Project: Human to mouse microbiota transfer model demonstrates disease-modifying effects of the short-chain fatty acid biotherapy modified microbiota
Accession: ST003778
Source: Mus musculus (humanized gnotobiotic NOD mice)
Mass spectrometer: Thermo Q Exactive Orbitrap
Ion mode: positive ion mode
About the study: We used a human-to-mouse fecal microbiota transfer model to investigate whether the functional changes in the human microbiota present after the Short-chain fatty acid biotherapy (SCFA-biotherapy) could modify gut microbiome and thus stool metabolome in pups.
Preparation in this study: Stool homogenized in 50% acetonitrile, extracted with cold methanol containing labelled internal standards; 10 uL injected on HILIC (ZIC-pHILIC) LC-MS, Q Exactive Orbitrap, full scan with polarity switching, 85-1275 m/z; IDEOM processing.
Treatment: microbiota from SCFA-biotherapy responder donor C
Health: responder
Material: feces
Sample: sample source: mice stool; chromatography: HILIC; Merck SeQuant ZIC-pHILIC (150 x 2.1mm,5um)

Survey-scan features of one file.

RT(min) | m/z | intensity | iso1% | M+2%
15.56 | 471.247 | 1.1e6 | - | -
15.57 | 224.067 | 1.6e6 | - | -
15.57 | 320.095 | 1.1e6 | - | -
15.59 | 184.028 | 1.9e6 | - | -
15.59 | 365.106 | 1.0e6 | - | -
15.60 | 272.136 | 5.7e6 | - | -
15.60 | 422.107 | 3.4e6 | 18 | -
15.60 | 285.145 | 2.5e6 | - | -
15.60 | 304.151 | 2.3e6 | - | -
15.60 | 452.215 | 2.0e6 | - | -
15.60 | 406.219 | 1.5e6 | - | -
15.60 | 186.075 | 1.4e6 | - | -
15.60 | 162.088 | 1.3e6 | - | -
15.60 | 418.230 | 1.1e6 | - | -
15.62 | 330.203 | 4.6e6 | 22 | -
15.62 | 337.161 | 3.9e6 | - | -
15.62 | 319.149 | 1.8e6 | - | -
15.63 | 252.108 | 1.8e6 | - | -
15.63 | 198.040 | 1.4e6 | - | -
15.63 | 288.120 | 1.3e6 | - | -
15.63 | 358.122 | 1.1e6 | - | -
15.63 | 347.157 | 1.0e6 | - | -
15.65 | 436.185 | 3.2e6 | - | -
15.65 | 318.167 | 1.1e6 | - | -
15.66 | 277.123 | 3.5e6 | - | -
15.66 | 299.160 | 2.0e6 | - | -
15.68 | 374.096 | 2.0e6 | - | -
15.68 | 231.098 | 1.7e6 | - | -
15.68 | 241.119 | 1.4e6 | - | -
15.68 | 268.082 | 1.0e6 | - | -
15.69 | 150.076 | 2.2e6 | - | -
15.69 | 244.166 | 2.0e6 | - | -
15.69 | 195.029 | 1.9e6 | - | -
15.69 | 310.114 | 1.3e6 | - | -
15.69 | 446.193 | 1.1e6 | - | -
15.71 | 348.071 | 1.3e6 | - | -
15.71 | 434.221 | 1.2e6 | - | -
15.72 | 323.145 | 2.8e6 | - | -
15.72 | 360.177 | 2.1e6 | - | -
15.72 | 398.133 | 2.1e6 | - | -
15.72 | 117.055 | 1.7e6 | - | -
15.74 | 316.187 | 1.4e6 | - | -
15.75 | 246.109 | 3.4e6 | 12 | -
15.75 | 264.619 | 2.1e6 | 28 | -
15.75 | 324.129 | 1.5e6 | - | -
15.75 | 348.130 | 1.1e6 | - | -
15.77 | 445.193 | 2.8e6 | - | -
15.77 | 282.084 | 1.1e6 | - | -
15.79 | 298.104 | 2.8e6 | - | -
15.79 | 168.079 | 2.2e6 | - | -
15.79 | 342.166 | 1.9e6 | - | -
15.79 | 389.118 | 1.7e6 | - | -
15.82 | 400.148 | 1.5e6 | - | -
15.83 | 367.114 | 3.1e6 | - | -
15.83 | 290.088 | 1.7e6 | - | -
15.85 | 198.085 | 5.6e6 | - | -
15.85 | 371.182 | 5.3e6 | 23 | -
15.85 | 321.066 | 1.7e6 | 34 | -
15.85 | 242.125 | 1.5e6 | - | -
15.85 | 344.157 | 1.4e6 | - | -
15.86 | 269.186 | 3.1e6 | - | -
15.86 | 296.161 | 2.0e6 | 25 | -
15.86 | 116.071 | 1.8e6 | - | -
15.88 | 113.071 | 3.1e6 | - | -
15.88 | 177.100 | 1.6e6 | - | -
15.88 | 434.214 | 1.2e6 | - | -
15.89 | 339.155 | 1.6e6 | - | -
15.89 | 641.125 | 1.2e6 | - | -
15.91 | 127.069 | 4.4e6 | - | -
15.91 | 305.147 | 2.6e6 | 19 | -
15.91 | 209.140 | 2.4e6 | - | -
15.91 | 233.125 | 1.1e6 | - | -
15.91 | 115.087 | 1.0e6 | - | -
15.92 | 324.192 | 2.7e6 | 21 | -
15.94 | 330.119 | 2.7e6 | - | -
15.94 | 176.129 | 1.4e6 | - | -
15.94 | 114.103 | 1.2e6 | - | -
15.95 | 225.124 | 1.3e6 | - | -
15.97 | 261.156 | 1.5e6 | - | -
15.97 | 429.247 | 1.5e6 | - | -
15.97 | 110.057 | 1.1e6 | - | -
15.99 | 370.173 | 3.6e6 | - | -
16.00 | 97.991 | 2.0e6 | - | -
16.00 | 334.161 | 1.4e6 | - | -
16.02 | 358.210 | 1.2e6 | - | -
16.02 | 366.131 | 1.1e6 | - | -
16.02 | 390.200 | 1.1e6 | - | -
16.02 | 266.187 | 1.1e6 | - | -
16.03 | 276.167 | 1.2e6 | - | -
16.03 | 253.119 | 1.0e6 | - | -
16.05 | 316.159 | 4.6e6 | 13 | -
16.05 | 267.134 | 2.3e6 | - | -
16.05 | 260.077 | 1.0e6 | - | -
16.06 | 310.177 | 4.0e6 | 16 | -
16.06 | 218.150 | 3.8e6 | - | -
16.06 | 360.150 | 3.3e6 | - | -
16.06 | 278.187 | 1.0e6 | - | -
16.08 | 319.162 | 3.5e6 | 22 | -
16.08 | 307.096 | 2.7e6 | 17 | -
16.09 | 427.245 | 3.7e6 | 28 | -
16.09 | 271.129 | 2.0e6 | - | -
16.09 | 472.208 | 1.8e6 | - | -
16.09 | 270.146 | 1.2e6 | - | -
16.09 | 329.097 | 1.2e6 | - | -
16.11 | 234.044 | 2.3e6 | - | -
16.11 | 94.930 | 1.2e6 | - | -
16.12 | 270.101 | 2.0e6 | 19 | -
16.14 | 246.157 | 4.4e6 | - | -
16.14 | 257.150 | 3.4e6 | 12 | -
16.14 | 381.080 | 3.2e6 | - | -
16.14 | 291.154 | 2.0e6 | - | -
16.14 | 192.033 | 1.3e6 | - | -
16.15 | 314.185 | 1.0e6 | - | -
16.19 | 261.145 | 2.3e6 | - | -
16.20 | 269.136 | 2.0e6 | - | -
16.20 | 221.077 | 1.8e6 | - | -
16.25 | 407.229 | 4.4e6 | - | -
16.25 | 343.162 | 1.3e6 | - | -
16.25 | 233.114 | 1.0e6 | - | -
16.26 | 171.150 | 5.0e6 | 11 | -
16.26 | 220.082 | 1.9e6 | - | -
16.26 | 192.139 | 1.3e6 | - | -
16.29 | 304.188 | 2.0e6 | - | -
16.29 | 361.158 | 1.2e6 | - | -
16.29 | 408.233 | 1.2e6 | - | -
16.31 | 285.157 | 1.4e6 | - | -
16.31 | 511.293 | 1.3e6 | - | -
16.33 | 271.141 | 3.7e6 | 36 | -
16.34 | 197.098 | 1.6e6 | 24 | -
16.37 | 327.106 | 3.1e6 | - | -
16.37 | 264.072 | 3.0e6 | - | -
16.39 | 355.102 | 1.1e6 | - | -
16.40 | 391.183 | 1.2e6 | - | -
16.42 | 326.050 | 3.5e6 | - | -
16.42 | 267.134 | 2.0e6 | - | -
16.42 | 421.245 | 1.7e6 | 19 | -
16.42 | 304.162 | 1.0e6 | - | -
16.42 | 416.215 | 1.0e6 | - | -
16.43 | 317.146 | 4.4e6 | - | -
16.48 | 404.215 | 2.7e6 | - | -
16.48 | 262.140 | 2.1e6 | 11 | -
16.48 | 278.088 | 2.0e6 | - | -
16.48 | 262.050 | 1.3e6 | - | -
16.48 | 282.194 | 1.2e6 | - | -
16.48 | 302.155 | 1.2e6 | - | -
16.48 | 277.152 | 1.1e6 | - | -
16.50 | 329.098 | 3.7e6 | 22 | -
16.50 | 205.986 | 1.9e6 | - | -
16.53 | 378.187 | 4.0e6 | - | -
16.53 | 94.930 | 3.4e6 | - | -
16.53 | 312.156 | 1.0e6 | 26 | -
16.54 | 326.172 | 3.3e6 | 18 | -
16.54 | 371.181 | 2.7e6 | - | -
16.54 | 169.033 | 1.4e6 | - | -
16.54 | 234.109 | 1.0e6 | - | -
16.56 | 185.056 | 1.8e6 | - | -
16.56 | 253.119 | 1.6e6 | - | -
16.56 | 192.124 | 1.1e6 | - | -
16.57 | 305.146 | 1.8e6 | - | -
16.57 | 292.103 | 1.8e6 | - | -
16.59 | 272.136 | 1.3e6 | - | -
16.60 | 276.155 | 1.8e6 | - | -
16.60 | 466.215 | 1.2e6 | 32 | -
16.60 | 301.117 | 1.1e6 | - | -
16.60 | 174.113 | 1.0e6 | - | -
16.62 | 531.268 | 2.3e6 | - | -
16.62 | 246.109 | 1.8e6 | - | -
16.62 | 543.133 | 1.2e6 | - | -
16.66 | 393.214 | 3.5e6 | 26 | -
16.68 | 413.229 | 1.2e6 | 33 | -
16.73 | 176.876 | 5.3e6 | - | -
16.73 | 160.902 | 3.2e6 | - | -
16.73 | 344.182 | 1.0e6 | 34 | -
16.76 | 367.206 | 1.6e6 | - | -
16.76 | 304.162 | 1.3e6 | - | -
16.79 | 94.930 | 4.3e6 | - | -
16.80 | 146.165 | 3.1e6 | - | -
16.80 | 310.177 | 1.8e6 | 21 | -
16.80 | 178.874 | 1.1e6 | - | -
16.85 | 337.173 | 2.0e6 | - | -
16.86 | 132.102 | 1.2e6 | - | -
16.88 | 372.192 | 1.6e6 | - | -
16.91 | 232.141 | 2.9e6 | - | -
16.91 | 258.145 | 1.7e6 | - | -
16.93 | 191.140 | 1.7e6 | - | -
16.94 | 563.230 | 1.6e6 | - | -
16.96 | 522.204 | 2.5e6 | 23 | -
16.96 | 186.618 | 2.5e6 | - | -
16.97 | 584.159 | 4.3e6 | 26 | -
16.97 | 366.139 | 1.6e6 | - | -
16.97 | 546.204 | 1.2e6 | - | -
16.97 | 289.067 | 1.1e6 | - | -
16.99 | 437.240 | 2.0e6 | - | -
17.00 | 309.087 | 1.1e6 | - | -
17.00 | 287.101 | 1.0e6 | - | -
17.02 | 249.145 | 3.9e6 | 22 | -
17.02 | 389.192 | 1.1e6 | - | -
17.03 | 227.114 | 1.5e6 | - | -
17.03 | 400.227 | 1.4e6 | - | -
17.03 | 319.111 | 1.3e6 | - | -
17.03 | 420.198 | 1.1e6 | - | -
17.03 | 457.205 | 1.0e6 | - | -
17.05 | 302.172 | 2.6e6 | - | -
17.05 | 372.229 | 1.0e6 | - | -
17.06 | 395.073 | 4.2e6 | 17 | 19
17.06 | 449.240 | 3.2e6 | 25 | -
17.06 | 307.250 | 2.1e6 | 28 | -
17.08 | 265.130 | 4.6e6 | - | -
17.08 | 637.316 | 4.6e6 | 26 | -
17.08 | 379.100 | 2.6e6 | - | -
17.08 | 279.156 | 2.3e6 | - | -
17.08 | 233.150 | 1.6e6 | - | -
17.08 | 717.468 | 1.5e6 | - | -
17.08 | 363.151 | 1.4e6 | - | -
17.08 | 451.258 | 1.1e6 | - | -
17.08 | 394.194 | 1.1e6 | - | -
17.08 | 453.208 | 1.0e6 | - | -
17.09 | 544.310 | 1.2e6 | - | -
17.11 | 255.171 | 3.5e6 | - | -
17.11 | 327.147 | 3.3e6 | 21 | -
17.11 | 452.225 | 3.1e6 | - | -
17.11 | 218.125 | 1.9e6 | - | -
17.11 | 323.156 | 1.5e6 | - | -
17.11 | 675.270 | 1.4e6 | - | -
17.12 | 491.300 | 2.1e6 | - | -
17.12 | 326.145 | 1.1e6 | - | -
17.12 | 423.136 | 1.1e6 | - | -
17.12 | 273.157 | 1.0e6 | - | -
17.14 | 287.143 | 1.3e6 | - | -
17.14 | 102.128 | 1.1e6 | - | -
17.15 | 319.201 | 2.3e6 | - | -
17.15 | 369.178 | 1.3e6 | - | -
17.15 | 319.100 | 1.0e6 | - | -
17.17 | 293.171 | 2.9e6 | - | -
17.18 | 391.183 | 1.8e6 | - | -
17.18 | 684.256 | 1.0e6 | - | -
17.20 | 362.168 | 1.4e6 | - | -
17.21 | 335.157 | 2.5e6 | 20 | -
17.21 | 402.163 | 1.2e6 | - | -
17.23 | 364.101 | 2.2e6 | - | -
17.23 | 272.658 | 1.3e6 | - | -
17.26 | 277.176 | 1.9e6 | - | -
17.28 | 222.109 | 3.1e6 | 11 | -
17.28 | 387.162 | 1.4e6 | - | -
17.29 | 344.157 | 3.8e6 | - | -
17.29 | 352.115 | 1.4e6 | - | -
17.31 | 209.139 | 1.2e6 | - | -
17.34 | 204.051 | 2.4e6 | - | -
17.35 | 365.167 | 1.5e6 | - | -
17.35 | 347.123 | 1.3e6 | 25 | -
17.38 | 463.204 | 1.3e6 | - | -
17.45 | 422.171 | 4.3e6 | 24 | -
17.45 | 198.113 | 1.2e6 | - | -
17.46 | 330.094 | 4.2e6 | 14 | -
17.48 | 160.097 | 5.1e6 | - | -
17.48 | 162.076 | 4.9e6 | 7 | -
17.48 | 383.124 | 2.7e6 | 17 | 13
17.48 | 386.191 | 1.8e6 | - | -
17.49 | 400.208 | 3.6e6 | 30 | -
17.49 | 178.108 | 2.4e6 | 11 | -
17.49 | 346.177 | 1.5e6 | - | -
17.51 | 299.172 | 1.4e6 | - | -
17.51 | 200.056 | 1.2e6 | - | -
17.55 | 180.087 | 5.2e6 | - | -
17.55 | 173.165 | 1.2e6 | - | -
17.57 | 277.104 | 1.6e6 | - | -
17.60 | 404.215 | 2.7e6 | - | -
17.62 | 434.189 | 1.8e6 | - | -
17.62 | 390.200 | 1.7e6 | - | -
17.65 | 263.161 | 4.5e6 | - | -
17.65 | 267.157 | 2.5e6 | - | -
17.65 | 160.076 | 2.1e6 | - | -
17.65 | 430.220 | 1.1e6 | 37 | -
17.66 | 291.155 | 3.5e6 | - | -
17.66 | 359.218 | 1.0e6 | - | -
17.68 | 205.119 | 2.4e6 | - | -
17.68 | 199.114 | 1.2e6 | - | -
17.71 | 181.134 | 1.2e6 | - | -
17.73 | 335.157 | 2.1e6 | - | -
17.73 | 277.123 | 1.1e6 | - | -
17.80 | 189.160 | 1.6e6 | - | -
17.82 | 228.614 | 2.5e6 | 27 | -
17.83 | 138.103 | 2.1e6 | - | -
17.85 | 391.183 | 1.9e6 | - | -
17.85 | 260.054 | 1.8e6 | - | -
17.88 | 264.630 | 1.1e6 | - | -
17.88 | 379.183 | 1.0e6 | 32 | -
17.90 | 307.162 | 3.3e6 | - | -
17.90 | 248.077 | 1.2e6 | - | -
17.91 | 416.202 | 2.0e6 | 39 | -
17.93 | 388.109 | 1.8e6 | - | -
17.93 | 228.180 | 1.4e6 | - | -
17.94 | 325.179 | 1.7e6 | - | -
17.96 | 295.202 | 1.3e6 | - | -
17.96 | 214.119 | 1.0e6 | - | -
17.97 | 351.176 | 2.9e6 | - | -
17.97 | 148.110 | 2.4e6 | - | -
17.97 | 249.145 | 1.3e6 | - | -
17.99 | 148.124 | 4.1e6 | - | -
17.99 | 237.160 | 3.3e6 | - | -
17.99 | 348.192 | 2.6e6 | - | -
17.99 | 304.163 | 1.3e6 | - | -
18.01 | 147.113 | 1.8e6 | - | -
18.02 | 294.182 | 4.3e6 | - | -
18.02 | 290.146 | 1.8e6 | - | -
18.02 | 264.072 | 1.7e6 | - | -
18.02 | 200.129 | 1.3e6 | - | -
18.02 | 148.183 | 1.3e6 | - | -
18.04 | 207.150 | 1.1e6 | - | -
18.05 | 324.679 | 3.6e6 | - | -
18.05 | 149.131 | 2.7e6 | - | -
18.05 | 190.108 | 1.2e6 | - | -
18.07 | 104.071 | 1.3e6 | - | -
18.07 | 310.076 | 1.2e6 | - | -
18.08 | 148.113 | 3.4e6 | - | -
18.10 | 254.150 | 2.6e6 | - | -
18.10 | 224.113 | 2.2e6 | - | -
18.12 | 148.117 | 2.1e6 | - | -
18.15 | 220.155 | 3.6e6 | 14 | -
18.15 | 481.215 | 2.6e6 | - | -
18.15 | 116.082 | 2.5e6 | - | -
18.16 | 148.153 | 3.0e6 | - | -
18.16 | 97.991 | 2.9e6 | - | -
18.16 | 148.179 | 1.3e6 | - | -
18.16 | 191.103 | 1.0e6 | - | -
18.18 | 164.092 | 1.5e6 | - | -
18.21 | 323.197 | 1.5e6 | - | -
18.21 | 383.123 | 1.2e6 | - | -
18.23 | 290.172 | 1.4e6 | - | -
18.30 | 210.161 | 1.0e6 | - | -
18.33 | 425.214 | 1.4e6 | - | -
18.35 | 234.078 | 3.2e6 | - | -
18.37 | 359.155 | 1.7e6 | - | -
18.44 | 267.157 | 1.5e6 | - | -
18.46 | 238.155 | 1.8e6 | - | -
18.48 | 188.116 | 1.1e6 | - | -
18.49 | 334.177 | 1.7e6 | 22 | -
18.49 | 280.177 | 1.3e6 | - | -
18.59 | 195.124 | 1.8e6 | 19 | -
18.59 | 211.145 | 1.3e6 | - | -
18.60 | 330.182 | 1.5e6 | - | -
18.60 | 278.125 | 1.1e6 | - | -
18.70 | 191.155 | 1.3e6 | - | -
18.73 | 199.120 | 1.0e6 | - | -
18.76 | 118.086 | 1.8e6 | - | -
18.77 | 316.137 | 1.5e6 | - | -
18.79 | 106.086 | 1.7e6 | - | -
18.80 | 159.150 | 4.9e6 | - | -
18.80 | 375.213 | 1.1e6 | - | -
18.84 | 241.155 | 3.1e6 | - | -
18.87 | 355.223 | 2.9e6 | 23 | -
18.88 | 320.182 | 1.7e6 | 27 | -
18.90 | 126.092 | 1.5e6 | - | -
18.95 | 293.171 | 2.2e6 | - | -
18.96 | 310.213 | 1.1e6 | - | -
18.98 | 266.187 | 5.6e6 | - | -
18.99 | 143.118 | 2.8e6 | 10 | -
18.99 | 281.186 | 1.7e6 | - | -
19.04 | 137.108 | 1.2e6 | - | -
19.09 | 279.156 | 1.9e6 | - | -
19.09 | 309.145 | 1.1e6 | 34 | -
19.12 | 144.982 | 1.2e6 | - | -
19.12 | 212.176 | 1.0e6 | - | -
19.17 | 193.134 | 2.1e6 | 17 | -
19.17 | 296.134 | 1.1e6 | - | -
19.18 | 270.182 | 1.5e6 | - | -
19.23 | 243.146 | 1.4e6 | - | -
19.23 | 345.202 | 1.3e6 | - | -
19.24 | 206.152 | 2.5e6 | 25 | -
19.28 | 157.134 | 3.7e6 | 10 | -
19.29 | 276.196 | 1.5e6 | - | -
19.35 | 196.145 | 1.5e6 | - | -
19.37 | 346.177 | 2.1e6 | - | -
19.39 | 205.155 | 1.4e6 | - | -
19.40 | 97.991 | 2.6e6 | - | -
19.43 | 452.200 | 2.7e6 | - | -
19.46 | 319.162 | 3.8e6 | - | -
19.46 | 296.197 | 2.8e6 | 19 | -
19.46 | 253.175 | 1.4e6 | - | -
19.59 | 167.118 | 2.3e6 | - | -
19.61 | 242.161 | 1.3e6 | - | -
19.70 | 345.181 | 2.0e6 | - | -
19.72 | 454.348 | 4.8e6 | - | -
19.72 | 398.204 | 2.7e6 | - | -
19.72 | 364.187 | 1.6e6 | - | -
19.73 | 196.117 | 1.9e6 | - | -
19.75 | 273.157 | 1.6e6 | - | -
19.75 | 280.140 | 1.2e6 | - | -
19.76 | 316.174 | 2.9e6 | - | -
19.76 | 341.764 | 1.1e6 | - | -
19.78 | 148.097 | 3.6e6 | - | -
19.79 | 128.107 | 4.9e6 | 8 | -
19.79 | 326.208 | 1.9e6 | - | -
19.81 | 271.166 | 2.5e6 | - | -
19.83 | 182.103 | 1.2e6 | - | -
19.84 | 237.160 | 2.6e6 | - | -
19.87 | 267.171 | 4.4e6 | 15 | -
19.90 | 260.197 | 3.0e6 | 16 | -
19.92 | 231.134 | 1.3e6 | - | -
19.92 | 254.187 | 1.1e6 | - | -
